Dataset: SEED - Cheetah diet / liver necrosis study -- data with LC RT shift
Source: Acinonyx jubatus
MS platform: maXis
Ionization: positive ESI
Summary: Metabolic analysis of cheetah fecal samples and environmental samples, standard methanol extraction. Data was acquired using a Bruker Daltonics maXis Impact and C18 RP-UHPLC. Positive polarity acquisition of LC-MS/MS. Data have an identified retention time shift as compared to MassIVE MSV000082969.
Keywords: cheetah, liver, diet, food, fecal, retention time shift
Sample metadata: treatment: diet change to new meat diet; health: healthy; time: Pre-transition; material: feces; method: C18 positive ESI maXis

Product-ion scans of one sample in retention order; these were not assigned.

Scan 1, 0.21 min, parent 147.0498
68.981[18];
84.081[38];
84.959[100];
85.962[6];
86.992[11];
87.993[4];
88.953[4];
99.029[4];
102.970[6];
105.002[9]

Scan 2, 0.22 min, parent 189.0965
68.982[15];
70.979[4];
84.080[7];
84.960[100];
86.992[23];
87.994[4];
88.990[5];
102.970[4];
105.003[18];
106.999[4]

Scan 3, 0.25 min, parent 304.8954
154.084[24];
163.969[33];
166.963[27];
169.987[15];
184.099[14];
199.147[16];
199.989[13];
215.175[16];
243.171[100];
244.174[39]

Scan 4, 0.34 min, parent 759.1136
121.064[43];
122.068[4];
138.090[16];
622.029[100];
623.031[19]

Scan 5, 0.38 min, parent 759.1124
121.065[41];
122.067[4];
138.091[17];
540.009[3];
622.029[100];
623.030[13];
624.035[3]

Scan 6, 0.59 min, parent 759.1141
121.064[34];
122.068[3];
138.091[12];
540.009[2];
622.029[100];
623.032[16]

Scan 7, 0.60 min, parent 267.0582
103.055[9];
119.037[3];
121.064[100];
122.069[16];
136.060[5];
137.046[56];
138.090[7];
153.102[4];
164.997[3];
198.980[6]

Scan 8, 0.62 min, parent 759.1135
121.064[38];
122.068[3];
138.091[14];
540.008[2];
622.028[100];
623.030[15];
624.035[3]

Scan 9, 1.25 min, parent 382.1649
84.958[5];
138.022[7];
156.033[10];
174.043[6];
184.028[100];
185.033[7];
202.038[93];
203.041[8];
220.049[36];
283.096[18]

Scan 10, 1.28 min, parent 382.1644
84.959[6];
138.021[7];
156.032[12];
174.043[9];
184.027[100];
185.029[5];
202.038[85];
203.041[7];
220.049[34];
283.095[21]

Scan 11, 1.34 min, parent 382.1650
84.960[5];
138.023[6];
156.032[10];
174.043[7];
184.028[100];
185.030[7];
202.038[98];
203.042[6];
220.049[28];
283.097[16]

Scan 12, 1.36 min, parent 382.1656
84.959[6];
138.023[9];
156.033[10];
174.044[8];
184.028[100];
185.031[6];
202.038[100];
203.041[7];
220.049[36];
283.096[18]

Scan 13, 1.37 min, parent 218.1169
84.959[14];
122.057[100];
128.055[16];
137.058[46];
138.022[17];
146.064[17];
156.012[8];
156.033[30];
174.044[15];
192.053[7]

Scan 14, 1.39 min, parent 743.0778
122.056[23];
622.020[6];
644.009[100];
645.010[19]

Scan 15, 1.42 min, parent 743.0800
122.057[14];
122.100[5];
622.025[15];
644.013[100];
645.008[10];
645.051[5]

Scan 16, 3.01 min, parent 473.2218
116.069[13];
166.048[3];
195.075[63];
196.079[5];
213.085[4];
223.070[100];
224.073[12];
232.143[3];
294.143[9];
322.138[8]

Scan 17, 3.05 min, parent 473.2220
116.070[16];
167.079[3];
187.106[3];
195.075[63];
196.078[7];
213.085[4];
223.070[100];
224.073[10];
294.142[9];
322.139[6]

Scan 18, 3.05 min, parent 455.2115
116.069[10];
122.059[3];
166.049[3];
195.075[68];
196.078[7];
223.070[100];
224.073[11];
232.143[4];
294.143[9];
322.137[6]

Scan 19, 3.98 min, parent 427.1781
105.069[4];
120.081[5];
124.075[13];
180.101[100];
181.104[18];
224.065[5];
303.168[14];
304.173[5];
329.210[30];
330.214[11]

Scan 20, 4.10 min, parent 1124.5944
215.139[84];
425.275[59];
601.258[18];
683.298[69];
684.304[18];
700.326[100];
701.327[32];
910.460[41];
911.462[20];
1124.597[98]

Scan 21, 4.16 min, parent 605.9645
110.071[14];
129.101[16];
151.036[13];
173.126[12];
181.050[12];
343.165[100];
344.165[15];
453.098[16];
603.132[16];
604.130[11]

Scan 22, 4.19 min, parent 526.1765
369.170[6];
387.183[8];
405.195[10];
423.207[5];
485.151[62];
486.154[17];
487.152[5];
503.162[100];
504.164[23];
505.162[7]

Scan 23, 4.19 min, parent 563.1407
120.078[8];
137.060[9];
151.038[33];
179.071[12];
405.194[7];
485.151[52];
486.154[8];
503.161[100];
504.164[11];
521.170[7]

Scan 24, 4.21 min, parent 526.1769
120.080[9];
129.102[7];
215.139[7];
369.171[11];
387.185[12];
405.196[15];
485.151[71];
486.155[14];
503.161[100];
504.163[30]

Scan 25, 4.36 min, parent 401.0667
199.074[10];
255.065[100];
256.067[20];
274.039[31];
283.043[31];
293.013[24];
311.022[36];
312.027[8];
329.034[34];
330.035[14]

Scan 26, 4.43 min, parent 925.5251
169.097[6];
193.095[6];
307.057[20];
308.055[6];
740.457[6];
908.493[10];
922.006[100];
923.011[33];
924.023[8];
925.526[90]

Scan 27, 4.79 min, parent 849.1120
271.060[100];
309.007[27];
327.016[32];
345.028[40];
363.036[53];
464.281[20];
579.059[100];
580.063[30];
597.070[71];
598.074[25]

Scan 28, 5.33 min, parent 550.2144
411.220[37];
412.231[15];
429.229[36];
447.243[65];
448.248[22];
509.187[58];
510.191[17];
527.198[100];
528.200[30];
545.208[22]

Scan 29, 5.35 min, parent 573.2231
136.072[4];
166.086[12];
178.087[4];
182.083[6];
227.142[4];
283.059[15];
448.138[100];
449.143[28];
493.189[4];
530.223[4]

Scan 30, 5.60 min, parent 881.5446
337.254[5];
339.268[6];
355.263[100];
356.268[32];
357.278[59];
358.281[13];
373.273[79];
374.277[17];
375.286[10];
391.285[4]

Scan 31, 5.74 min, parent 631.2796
329.116[77];
347.127[100];
348.132[20];
359.123[13];
365.137[66];
401.135[12];
452.182[13];
506.203[18];
508.212[34];
631.281[92]

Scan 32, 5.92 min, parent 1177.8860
339.268[6];
357.279[100];
358.282[26];
359.285[4];
375.289[25];
376.293[7]

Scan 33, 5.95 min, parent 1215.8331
805.531[4];
806.533[2];
823.540[100];
824.544[52];
825.546[16];
826.549[3];
841.551[2];
1215.836[2]

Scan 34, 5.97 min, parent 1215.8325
435.248[2];
819.510[13];
820.512[14];
821.523[100];
822.528[56];
823.539[86];
824.542[39];
825.542[12];
826.535[3];
827.536[2]

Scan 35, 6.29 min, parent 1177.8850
339.268[6];
357.279[100];
358.282[27];
359.285[4];
375.289[20];
376.292[5];
767.582[3];
785.592[17];
786.596[9];
787.599[3]

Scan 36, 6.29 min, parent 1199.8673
415.282[100];
416.285[26];
417.289[4];
433.292[12];
434.296[3];
807.574[19];
808.578[10];
809.581[3]

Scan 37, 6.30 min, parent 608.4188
215.179[5];
339.267[6];
357.279[100];
358.282[27];
413.238[11];
431.247[40];
432.250[12];
449.257[41];
450.259[10];
467.268[15]

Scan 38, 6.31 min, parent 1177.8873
339.268[17];
340.272[4];
357.279[100];
358.282[65];
359.285[8];
375.289[39];
376.292[10];
767.582[6];
785.593[24];
786.596[15]

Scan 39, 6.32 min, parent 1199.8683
413.266[4];
415.282[100];
416.286[26];
417.289[4];
433.293[12];
434.297[3];
807.574[17];
808.577[9];
809.581[3]

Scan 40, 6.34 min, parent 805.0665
357.279[26];
358.282[7];
413.266[44];
414.270[13];
415.282[100];
416.285[20];
417.288[3];
433.292[13];
608.419[4];
608.920[3]

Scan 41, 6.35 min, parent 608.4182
357.279[100];
358.282[27];
413.237[8];
429.231[18];
431.248[33];
432.250[9];
447.242[20];
449.257[29];
450.262[8];
467.268[12]

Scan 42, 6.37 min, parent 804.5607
357.278[16];
358.281[4];
410.256[2];
411.264[2];
413.266[100];
414.270[27];
415.281[61];
416.285[11];
433.293[7];
608.419[2]

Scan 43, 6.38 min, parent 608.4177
355.264[10];
357.278[100];
358.282[30];
410.257[12];
429.230[29];
431.246[27];
447.243[36];
448.243[10];
449.258[27];
465.252[11]

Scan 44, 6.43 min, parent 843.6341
357.278[14];
358.276[5];
395.294[4];
397.310[100];
398.315[34];
413.303[7];
415.320[68];
416.323[19];
417.331[5];
627.395[4]

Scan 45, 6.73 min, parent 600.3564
559.331[34];
560.337[9];
561.333[2];
577.343[100];
578.345[34];
579.344[8];
581.346[3];
595.353[36];
596.355[16];
597.355[4]

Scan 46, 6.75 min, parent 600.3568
498.365[8];
559.330[31];
560.327[13];
561.330[5];
577.341[100];
578.344[32];
579.354[6];
581.330[5];
595.350[41];
596.357[12]

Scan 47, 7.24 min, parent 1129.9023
149.132[3];
195.136[3];
209.155[2];
223.171[3];
323.275[5];
341.284[13];
342.286[4];
359.295[100];
360.299[23];
361.301[3]

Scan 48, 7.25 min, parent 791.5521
359.295[4];
397.241[12];
415.255[56];
416.252[16];
433.263[60];
434.266[22];
451.275[100];
452.275[26];
453.281[5];
791.551[50]

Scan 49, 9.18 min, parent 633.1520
123.043[3];
223.063[4];
267.996[2];
283.054[3];
299.065[2];
301.064[5];
355.078[3];
356.071[3];
357.073[6];
633.149[100]

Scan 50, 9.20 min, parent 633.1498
123.040[3];
223.063[7];
226.048[2];
227.039[2];
287.005[4];
301.057[3];
355.063[5];
356.067[4];
357.069[9];
633.150[100]

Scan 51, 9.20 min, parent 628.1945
223.065[52];
225.043[37];
281.051[27];
285.010[25];
299.062[29];
341.018[18];
355.067[100];
356.073[34];
359.029[25];
371.099[19]

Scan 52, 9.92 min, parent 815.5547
184.888[6];
385.193[5];
815.561[100]

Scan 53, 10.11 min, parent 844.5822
137.059[5];
209.081[7];
267.120[4];
283.120[6];
339.140[6];
783.203[5];
844.580[100]

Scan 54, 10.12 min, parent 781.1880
223.062[5];
299.062[7];
355.071[18];
356.069[8];
357.070[10];
358.063[5];
361.026[6];
372.105[5];
431.086[5];
781.189[100]

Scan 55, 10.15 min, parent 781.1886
285.010[7];
299.061[13];
301.059[6];
355.067[13];
356.070[12];
357.069[10];
359.027[5];
360.027[6];
371.099[5];
781.190[100]

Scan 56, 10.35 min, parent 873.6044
237.111[7];
873.601[100]

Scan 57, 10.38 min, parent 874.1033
873.603[100];
874.099[88]

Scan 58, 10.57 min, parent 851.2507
223.063[18];
299.063[30];
341.020[15];
355.069[100];
356.070[33];
357.068[26];
359.028[29];
371.102[41];
372.102[17];
429.088[24]

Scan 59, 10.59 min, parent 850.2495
223.064[16];
281.053[18];
299.061[37];
355.070[100];
356.072[32];
357.066[26];
359.029[32];
371.099[30];
429.094[15];
430.094[16]

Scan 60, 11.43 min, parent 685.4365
685.436[100]

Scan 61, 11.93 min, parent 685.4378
123.044[8];
143.047[4];
158.962[5];
195.101[7];
197.078[6];
226.949[8];
267.115[6];
683.416[4];
683.633[7];
685.437[100]

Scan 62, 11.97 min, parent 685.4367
137.057[5];
158.966[8];
176.068[5];
197.080[7];
216.926[8];
226.950[6];
243.938[5];
683.433[9];
683.625[6];
685.435[100]
